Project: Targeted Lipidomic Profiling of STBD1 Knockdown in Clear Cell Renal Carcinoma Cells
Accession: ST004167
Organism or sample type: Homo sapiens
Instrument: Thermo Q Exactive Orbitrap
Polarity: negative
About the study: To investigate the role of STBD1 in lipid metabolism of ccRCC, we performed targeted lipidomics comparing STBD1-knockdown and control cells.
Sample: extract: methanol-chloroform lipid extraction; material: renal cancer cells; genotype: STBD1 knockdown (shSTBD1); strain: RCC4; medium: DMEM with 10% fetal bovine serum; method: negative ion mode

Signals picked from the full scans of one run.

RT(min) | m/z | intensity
19.92 | 608.1938 | 1.5e4
19.92 | 521.9133 | 1.5e4
19.92 | 329.2337 | 1.4e4
19.92 | 619.7993 | 1.2e4
19.95 | 532.7192 | 1.9e4
19.95 | 229.1080 | 1.8e4
19.95 | 216.9338 | 1.8e4
19.95 | 380.2720 | 1.3e4
19.95 | 406.7732 | 1.2e4
19.97 | 653.8178 | 3.0e4
19.97 | 678.7228 | 2.3e4
19.97 | 255.9220 | 2.1e4
19.97 | 668.6942 | 2.0e4
19.97 | 220.1012 | 1.6e4
19.97 | 1565.9622 | 1.4e4
19.97 | 443.3015 | 1.2e4
20.00 | 256.7769 | 3.1e4
20.00 | 567.7702 | 1.5e4
20.00 | 393.8940 | 1.5e4
20.00 | 576.7828 | 1.3e4
20.03 | 540.7511 | 3.1e4
20.03 | 303.8520 | 2.6e4
20.03 | 522.1370 | 2.2e4
20.03 | 516.1898 | 1.7e4
20.03 | 590.6779 | 1.5e4
20.03 | 271.1554 | 1.2e4
20.05 | 470.7665 | 2.2e4
20.05 | 225.1493 | 1.6e4
20.05 | 203.8440 | 1.4e4
20.05 | 255.1240 | 1.2e4
20.08 | 596.7126 | 1.4e4
20.08 | 208.0976 | 1.4e4
20.08 | 784.8286 | 1.3e4
20.11 | 744.7135 | 2.1e4
20.11 | 616.2245 | 2.0e4
20.13 | 560.8087 | 6.5e4
20.13 | 484.1632 | 2.9e4
20.13 | 674.7285 | 2.2e4
20.13 | 439.8269 | 2.0e4
20.13 | 698.7807 | 1.8e4
20.13 | 436.8595 | 1.7e4
20.13 | 398.9582 | 1.5e4
20.13 | 343.2493 | 1.4e4
20.13 | 253.1447 | 1.4e4
20.16 | 550.7801 | 4.9e4
20.16 | 536.1533 | 4.3e4
20.16 | 381.8681 | 3.0e4
20.16 | 545.1878 | 2.2e4
20.16 | 431.8568 | 1.4e4
20.16 | 253.1808 | 1.4e4
20.16 | 402.7793 | 1.3e4
20.18 | 502.8500 | 8.4e4
20.18 | 366.8748 | 6.7e4
20.18 | 422.8369 | 6.7e4
20.18 | 424.8338 | 5.8e4
20.18 | 490.1121 | 5.5e4
20.18 | 684.7574 | 3.8e4
20.18 | 598.7098 | 2.9e4
20.18 | 420.0381 | 2.4e4
20.18 | 438.0636 | 2.2e4
20.18 | 630.7926 | 2.1e4
20.18 | 303.1453 | 1.7e4
20.18 | 655.8147 | 1.7e4
20.18 | 508.7949 | 1.7e4
20.18 | 658.6648 | 1.6e4
20.18 | 756.7392 | 1.5e4
20.18 | 386.9320 | 1.3e4
20.18 | 220.1013 | 1.2e4
20.21 | 492.8213 | 6.5e4
20.21 | 217.8653 | 5.5e4
20.21 | 243.9530 | 4.5e4
20.21 | 686.7548 | 3.6e4
20.21 | 313.8808 | 3.6e4
20.21 | 299.2594 | 3.3e4
20.21 | 223.8856 | 3.1e4
20.21 | 606.7417 | 2.9e4
20.21 | 552.7769 | 2.8e4
20.21 | 484.7895 | 2.6e4
20.21 | 429.1510 | 2.5e4
20.21 | 830.7605 | 2.5e4
20.21 | 509.8112 | 2.2e4
20.21 | 305.8490 | 2.1e4
20.21 | 218.8737 | 2.0e4
20.21 | 300.8847 | 2.0e4
20.21 | 325.9066 | 1.9e4
20.21 | 538.0560 | 1.2e4
20.24 | 296.8905 | 1.3e5
20.24 | 229.9203 | 1.1e5
20.24 | 221.8885 | 9.1e4
20.24 | 490.8243 | 8.1e4
20.24 | 215.8682 | 8.0e4
20.24 | 354.8492 | 4.3e4
20.24 | 517.8431 | 3.6e4
20.24 | 456.1320 | 3.4e4
20.24 | 222.8779 | 3.4e4
20.24 | 562.8056 | 2.7e4
20.24 | 635.7575 | 2.2e4
20.24 | 216.8793 | 2.0e4
20.24 | 227.0924 | 1.9e4
20.24 | 485.8208 | 1.6e4
20.24 | 325.1847 | 1.6e4
20.24 | 742.7164 | 1.6e4
20.24 | 497.7856 | 1.5e4
20.24 | 427.8622 | 1.5e4
20.24 | 281.2123 | 1.4e4
20.24 | 250.1448 | 1.3e4
20.24 | 574.1777 | 1.3e4
20.24 | 209.0813 | 1.2e4
20.24 | 361.8724 | 1.2e4
20.26 | 432.8655 | 1.1e5
20.26 | 434.8624 | 6.9e4
20.26 | 558.8117 | 6.8e4
20.26 | 534.1564 | 4.5e4
20.26 | 548.7829 | 4.3e4
20.26 | 616.7703 | 4.2e4
20.26 | 426.8307 | 2.1e4
20.26 | 713.7728 | 1.8e4
20.26 | 257.1395 | 1.8e4
20.26 | 558.2373 | 1.5e4
20.26 | 345.1921 | 1.5e4
20.26 | 313.2022 | 1.4e4
20.26 | 362.1669 | 1.2e4
20.29 | 364.8779 | 9.4e4
20.29 | 286.8617 | 7.7e4
20.29 | 504.1349 | 6.7e4
20.29 | 628.7963 | 6.2e4
20.29 | 209.8335 | 5.9e4
20.29 | 618.7676 | 5.4e4
20.29 | 228.9026 | 4.9e4
20.29 | 480.7953 | 4.3e4
20.29 | 418.0411 | 4.0e4
20.29 | 608.7389 | 3.7e4
20.29 | 454.1351 | 3.3e4
20.29 | 471.3329 | 2.2e4
20.29 | 666.6971 | 2.1e4
20.29 | 221.8787 | 2.1e4
20.29 | 499.7825 | 2.0e4
20.29 | 251.7868 | 1.9e4
20.29 | 820.7324 | 1.9e4
20.29 | 358.8433 | 1.9e4
20.29 | 213.0766 | 1.9e4
20.29 | 645.7861 | 1.8e4
20.29 | 207.1022 | 1.7e4
20.29 | 712.7575 | 1.5e4
20.29 | 271.1554 | 1.3e4
20.31 | 219.8915 | 1.1e5
20.31 | 231.9175 | 8.0e4
20.31 | 544.1852 | 6.8e4
20.31 | 283.1706 | 6.7e4
20.31 | 518.1430 | 6.1e4
20.31 | 546.1820 | 5.0e4
20.31 | 482.1661 | 4.2e4
20.31 | 449.8559 | 3.8e4
20.31 | 585.8307 | 3.5e4
20.31 | 676.7260 | 3.2e4
20.31 | 741.8613 | 2.5e4
20.31 | 396.9610 | 2.5e4
20.31 | 516.8265 | 2.2e4
20.31 | 554.2136 | 2.2e4
20.31 | 451.8529 | 2.0e4
20.31 | 388.9294 | 1.8e4
20.31 | 428.0698 | 1.5e4
20.31 | 458.1289 | 1.2e4
20.31 | 329.2336 | 1.2e4
20.34 | 249.9702 | 8.4e4
20.34 | 694.7867 | 4.9e4
20.34 | 323.9095 | 4.1e4
20.34 | 764.7708 | 3.3e4
20.34 | 202.9393 | 3.2e4
20.34 | 436.0668 | 2.8e4
20.34 | 213.0150 | 2.3e4
20.34 | 222.9694 | 2.2e4
20.34 | 272.0961 | 2.1e4
20.34 | 890.7154 | 2.1e4
20.34 | 341.2699 | 2.1e4
20.34 | 309.2075 | 1.8e4
20.34 | 538.1503 | 1.8e4
20.34 | 746.7099 | 1.6e4
20.34 | 233.9145 | 1.5e4
20.34 | 340.9405 | 1.5e4
20.34 | 224.8799 | 1.3e4
20.34 | 216.7803 | 1.3e4
20.37 | 297.8693 | 6.6e4
20.37 | 208.0646 | 4.3e4
20.37 | 425.8655 | 3.9e4
20.37 | 488.8838 | 2.1e4
20.37 | 505.1375 | 2.1e4
20.37 | 446.0955 | 2.1e4
20.37 | 236.9299 | 2.0e4
20.37 | 308.9086 | 1.9e4
20.37 | 248.9556 | 1.9e4
20.37 | 258.7740 | 1.9e4
20.37 | 417.8334 | 1.8e4
20.37 | 415.8368 | 1.7e4
20.37 | 586.8109 | 1.7e4
20.37 | 734.6847 | 1.6e4
20.37 | 248.8436 | 1.5e4
20.37 | 251.0924 | 1.4e4
20.37 | 621.7945 | 1.3e4
20.37 | 526.2182 | 1.3e4
20.37 | 299.1863 | 1.2e4
20.39 | 500.8532 | 1.2e5
20.39 | 299.8663 | 7.7e4
20.39 | 261.8926 | 7.6e4
20.39 | 626.7992 | 5.9e4
20.39 | 299.9192 | 5.0e4
20.39 | 357.8780 | 4.7e4
20.39 | 309.8953 | 3.3e4
20.39 | 254.7799 | 2.9e4
20.39 | 301.8634 | 2.6e4
20.39 | 503.1409 | 2.6e4
20.39 | 354.9143 | 2.0e4
20.39 | 563.8374 | 1.5e4
20.42 | 568.8405 | 1.2e5
20.42 | 298.8875 | 8.4e4
20.42 | 248.9836 | 7.4e4
20.42 | 219.8451 | 6.4e4
20.42 | 263.8896 | 6.2e4
20.42 | 696.7836 | 5.6e4
20.42 | 307.8981 | 5.1e4
20.42 | 527.8722 | 4.8e4
20.42 | 571.8692 | 4.7e4
20.42 | 493.8530 | 4.5e4
20.42 | 459.8847 | 4.0e4
20.42 | 391.8971 | 3.9e4
20.42 | 221.8423 | 3.9e4
20.42 | 595.8594 | 3.8e4
20.42 | 429.8598 | 3.5e4
20.42 | 271.9212 | 3.3e4
20.42 | 762.7738 | 3.1e4
20.42 | 506.1314 | 2.7e4
20.42 | 561.8401 | 2.7e4
20.42 | 629.8279 | 2.7e4
20.42 | 317.9271 | 2.2e4
20.42 | 232.9314 | 2.1e4
20.42 | 752.7443 | 2.1e4
20.42 | 356.9110 | 1.9e4
20.42 | 359.8754 | 1.8e4
20.42 | 229.1808 | 1.5e4
20.44 | 367.9067 | 1.2e5
20.44 | 636.8280 | 1.1e5
20.44 | 704.8152 | 1.1e5
20.44 | 570.8375 | 7.9e4
20.44 | 638.8251 | 6.6e4
20.44 | 469.9134 | 6.2e4
20.44 | 774.8002 | 5.5e4
20.44 | 204.9400 | 4.8e4
20.44 | 706.8125 | 4.7e4
20.44 | 663.8469 | 4.5e4
20.44 | 201.9404 | 3.4e4
20.44 | 731.8337 | 3.2e4
20.44 | 565.8352 | 2.8e4
20.44 | 390.8704 | 2.8e4
20.44 | 226.9627 | 2.4e4
20.44 | 203.9407 | 1.8e4
20.47 | 239.9492 | 1.3e5
20.47 | 439.8886 | 1.0e5
20.47 | 772.8030 | 1.0e5
20.47 | 507.8760 | 9.6e4
20.47 | 643.8512 | 9.4e4
20.47 | 503.8819 | 8.1e4
20.47 | 435.8942 | 7.2e4
20.47 | 673.8754 | 7.0e4
20.47 | 401.9256 | 6.8e4
20.47 | 225.8970 | 6.8e4
20.47 | 371.9011 | 6.7e4
20.47 | 711.8384 | 6.5e4
20.47 | 605.8887 | 6.4e4
20.47 | 537.9009 | 6.2e4
20.47 | 840.7896 | 5.6e4
20.47 | 662.8311 | 4.6e4
20.47 | 241.9462 | 4.5e4
20.47 | 639.8566 | 4.2e4
20.47 | 842.7869 | 4.1e4
20.47 | 257.9390 | 3.6e4
20.47 | 220.8772 | 3.3e4
20.47 | 908.7783 | 3.1e4
20.47 | 341.1093 | 2.9e4
20.47 | 633.8215 | 2.7e4
20.47 | 215.1651 | 2.5e4
20.47 | 227.8941 | 2.5e4
20.47 | 265.9509 | 2.5e4
20.47 | 225.1130 | 2.3e4
20.47 | 453.9407 | 2.2e4
20.47 | 219.0871 | 1.7e4
20.47 | 218.8776 | 1.3e4
20.50 | 206.9723 | 1.6e5
20.50 | 918.8074 | 1.4e5
20.50 | 850.8198 | 1.4e5
20.50 | 213.8256 | 9.1e4
20.50 | 215.8243 | 8.6e4
20.50 | 402.8853 | 7.8e4
20.50 | 779.8253 | 7.3e4
20.50 | 211.8267 | 7.3e4
20.50 | 847.8131 | 6.4e4
20.50 | 404.8819 | 6.1e4
20.50 | 400.9095 | 6.0e4
20.50 | 575.8636 | 5.6e4
20.50 | 594.8430 | 4.8e4
20.50 | 983.7877 | 4.6e4
20.50 | 333.9385 | 4.5e4
20.50 | 809.8488 | 4.4e4
20.50 | 707.8440 | 4.1e4
20.50 | 988.7944 | 4.1e4
20.50 | 332.9221 | 4.0e4
20.50 | 233.9304 | 3.6e4
20.50 | 522.1953 | 2.9e4
20.50 | 976.7647 | 2.7e4
20.50 | 664.8304 | 1.7e4
20.52 | 740.8474 | 1.6e5
20.52 | 536.8845 | 1.6e5
20.52 | 1064.8116 | 1.5e5
20.52 | 1132.7981 | 1.1e5
20.52 | 876.8228 | 1.1e5
20.52 | 468.8970 | 1.1e5
20.52 | 986.7935 | 9.3e4
20.52 | 944.8104 | 8.5e4
20.52 | 1054.7803 | 7.5e4
20.52 | 1012.7974 | 7.1e4
20.52 | 1200.7858 | 6.7e4
20.52 | 337.9061 | 6.5e4
20.52 | 396.8914 | 5.2e4
20.52 | 830.8346 | 4.9e4
20.52 | 1148.7711 | 4.3e4
20.52 | 1080.7830 | 4.1e4
20.52 | 824.8143 | 3.4e4
20.52 | 915.8001 | 3.4e4
20.52 | 387.1148 | 3.4e4
20.52 | 206.9421 | 2.7e4
20.52 | 668.8412 | 2.4e4
20.55 | 582.8816 | 9.9e4
20.55 | 650.8687 | 9.4e4
20.55 | 787.8466 | 8.7e4
20.55 | 855.8346 | 8.2e4
20.55 | 854.8311 | 7.7e4
20.55 | 923.8227 | 7.0e4
20.55 | 786.8431 | 6.4e4
20.55 | 1122.7672 | 5.9e4
20.55 | 852.8206 | 5.6e4
20.55 | 889.8290 | 5.0e4
20.55 | 766.8549 | 4.4e4
20.55 | 823.8462 | 4.3e4
20.55 | 834.8413 | 4.0e4
20.55 | 759.3683 | 3.2e4
20.55 | 430.9267 | 3.1e4
20.55 | 634.8891 | 3.0e4
20.55 | 775.8320 | 3.0e4
20.55 | 868.8356 | 2.8e4
20.55 | 566.9016 | 2.6e4
20.55 | 755.8579 | 2.6e4
20.55 | 239.9028 | 2.4e4
20.55 | 770.8645 | 2.3e4
20.55 | 498.9145 | 2.3e4
20.55 | 776.8156 | 2.2e4
20.55 | 757.8317 | 1.7e4
20.58 | 894.8432 | 1.2e5
20.58 | 826.8548 | 1.0e5
20.58 | 758.8671 | 9.6e4
20.58 | 718.8556 | 8.3e4
20.58 | 962.8303 | 7.4e4
20.58 | 922.8184 | 6.5e4
20.58 | 719.8588 | 6.4e4
20.58 | 690.8799 | 5.5e4
20.58 | 753.8529 | 5.3e4
20.58 | 741.8630 | 5.0e4
20.58 | 821.8410 | 4.9e4
20.58 | 990.8063 | 4.7e4
20.58 | 1268.7752 | 4.7e4
20.58 | 931.8104 | 3.8e4
20.58 | 362.9407 | 3.8e4
20.58 | 863.8242 | 3.5e4
20.58 | 851.8232 | 3.5e4
20.58 | 829.8313 | 3.1e4
20.58 | 891.8340 | 3.0e4
20.58 | 1059.7947 | 3.0e4
20.58 | 1033.7909 | 2.8e4
20.58 | 685.8653 | 2.7e4
20.58 | 902.8302 | 2.7e4
20.58 | 702.8765 | 2.4e4
20.58 | 1096.7652 | 2.2e4
20.58 | 912.7907 | 2.0e4
20.58 | 970.8185 | 1.9e4
20.58 | 316.9579 | 1.5e4
20.60 | 950.7663 | 3.1e4
20.60 | 897.8185 | 3.1e4
20.60 | 939.8005 | 2.8e4
20.60 | 1274.7248 | 1.9e4
20.60 | 341.2699 | 1.5e4
20.63 | 934.7916 | 1.3e5
20.63 | 1002.7783 | 9.9e4
20.63 | 1070.7647 | 5.7e4
20.63 | 1138.7512 | 4.8e4
20.63 | 1206.7384 | 2.5e4
20.63 | 203.0599 | 1.6e4
20.66 | 662.8429 | 1.6e5
20.66 | 730.8296 | 1.5e5
20.66 | 798.8167 | 1.5e5
20.66 | 594.8553 | 1.4e5
20.66 | 866.8038 | 1.3e5
20.66 | 254.9170 | 1.3e5
